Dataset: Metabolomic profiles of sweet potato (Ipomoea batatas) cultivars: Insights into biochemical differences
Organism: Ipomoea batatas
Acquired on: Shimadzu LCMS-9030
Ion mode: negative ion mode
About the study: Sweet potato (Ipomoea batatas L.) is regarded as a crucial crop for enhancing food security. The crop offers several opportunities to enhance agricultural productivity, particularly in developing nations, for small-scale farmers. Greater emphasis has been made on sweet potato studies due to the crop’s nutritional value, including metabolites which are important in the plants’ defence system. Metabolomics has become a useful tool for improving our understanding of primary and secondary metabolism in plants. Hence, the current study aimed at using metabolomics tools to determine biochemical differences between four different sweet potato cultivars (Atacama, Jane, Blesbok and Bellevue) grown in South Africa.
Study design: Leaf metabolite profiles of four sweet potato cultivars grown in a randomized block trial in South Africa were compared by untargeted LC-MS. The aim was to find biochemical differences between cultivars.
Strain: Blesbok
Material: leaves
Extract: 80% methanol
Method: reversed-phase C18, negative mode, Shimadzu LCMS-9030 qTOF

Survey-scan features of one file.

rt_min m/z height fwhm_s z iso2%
8.08 422.061 1.0e3 2 - -
8.08 421.989 1.4e3 5 - -
8.08 422.181 7.9e2 1 - -
8.09 480.226 1.8e3 4 - -
8.09 422.460 1.4e3 23 - -
8.09 421.780 1.3e3 3 - -
8.09 421.429 7.9e2 10 - -
8.09 489.255 2.2e3 3 - -
8.09 490.257 1.2e3 3 - -
8.10 422.362 1.5e3 2 - -
8.10 448.086 1.2e3 3 - -
8.10 423.047 1.0e3 1 - -
8.10 481.223 2.2e3 5 1 -
8.10 421.823 1.8e3 2 1 -
8.10 421.686 1.8e3 1 - -
8.10 449.592 1.7e3 3 - -
8.10 421.628 1.5e3 1 - -
8.10 421.915 8.4e2 2 - -
8.10 421.757 2.1e3 1 - -
8.10 422.608 1.5e3 12 - -
8.10 491.254 8.0e2 1 - -
8.11 422.015 1.5e3 2 - -
8.11 421.592 1.4e3 2 - -
8.11 421.561 2.1e3 1 - -
8.11 280.176 1.4e3 2 - -
8.11 447.160 1.3e3 2 - -
8.11 447.652 8.6e2 2 - -
8.12 421.750 1.7e3 2 - -
8.12 423.049 9.5e2 6 - -
8.12 423.019 9.1e2 14 - -
8.12 422.412 8.2e2 3 - -
8.12 625.200 7.9e2 22 - -
8.12 422.732 1.3e3 19 - -
8.12 447.792 1.1e3 3 - -
8.12 562.164 9.8e2 20 - -
8.13 490.228 3.1e3 17 - -
8.13 448.408 1.4e3 3 - -
8.13 506.214 1.1e3 24 - -
8.13 448.380 2.1e3 3 - -
8.13 421.538 1.4e3 12 - -
8.13 504.159 1.4e3 7 - -
8.13 422.511 1.1e3 7 - -
8.13 421.669 1.9e3 4 - -
8.13 422.681 1.5e3 7 2 -
8.13 448.056 1.3e3 4 - -
8.14 550.172 1.1e3 2 - -
8.14 421.583 8.1e2 2 - -
8.14 422.140 9.8e2 2 - -
8.14 447.759 8.8e2 2 - -
8.14 136.892 8.5e2 16 - -
8.14 422.953 8.1e2 17 - -
8.15 447.701 1.5e3 2 - -
8.15 515.121 1.5e3 32 - -
8.15 865.463 3.3e3 11 - -
8.15 593.269 2.5e3 8 - -
8.15 422.061 1.4e3 5 - -
8.15 421.940 1.3e3 4 - -
8.15 447.147 1.0e3 2 - -
8.15 691.187 1.0e3 6 - -
8.15 421.881 1.7e3 2 - -
8.15 421.477 1.5e3 2 - -
8.15 448.180 9.0e2 1 - -
8.16 613.245 2.0e3 6 - -
8.16 447.585 1.4e3 2 - -
8.16 866.467 2.0e3 8 - -
8.16 447.559 1.8e3 4 - -
8.16 447.836 1.2e3 3 - -
8.16 627.239 9.2e2 6 - -
8.16 423.121 8.2e2 17 - -
8.17 422.356 2.8e3 3 - -
8.17 448.104 1.6e3 1 - -
8.17 421.874 1.5e3 4 - -
8.17 448.027 8.8e2 4 - -
8.17 653.303 2.1e3 10 - -
8.17 421.784 1.9e3 2 - -
8.17 681.233 1.1e3 10 - -
8.17 516.123 8.9e2 4 - -
8.17 423.519 8.0e2 12 - -
8.17 421.683 2.5e3 2 - -
8.17 659.253 1.9e3 10 - -
8.17 447.745 1.7e3 1 - -
8.17 448.199 1.3e3 2 - -
8.18 421.851 1.6e3 1 - -
8.18 422.041 1.2e3 2 - -
8.18 614.248 8.5e2 9 - -
8.18 447.453 8.0e2 4 - -
8.18 421.398 2.1e3 15 - -
8.18 422.328 1.1e3 2 - -
8.18 660.256 8.7e2 9 - -
8.19 448.372 2.4e3 1 - -
8.19 421.758 1.1e3 4 - -
8.19 447.533 9.1e2 1 - -
8.19 481.194 8.1e2 3 - -
8.19 654.306 9.4e2 10 - -
8.19 448.155 8.6e2 5 - -
8.20 519.214 2.1e3 14 - -
8.20 575.171 1.4e3 15 - -
8.20 448.183 1.0e3 4 - -
8.20 422.015 8.8e2 8 - -
8.20 447.773 1.6e3 2 - -
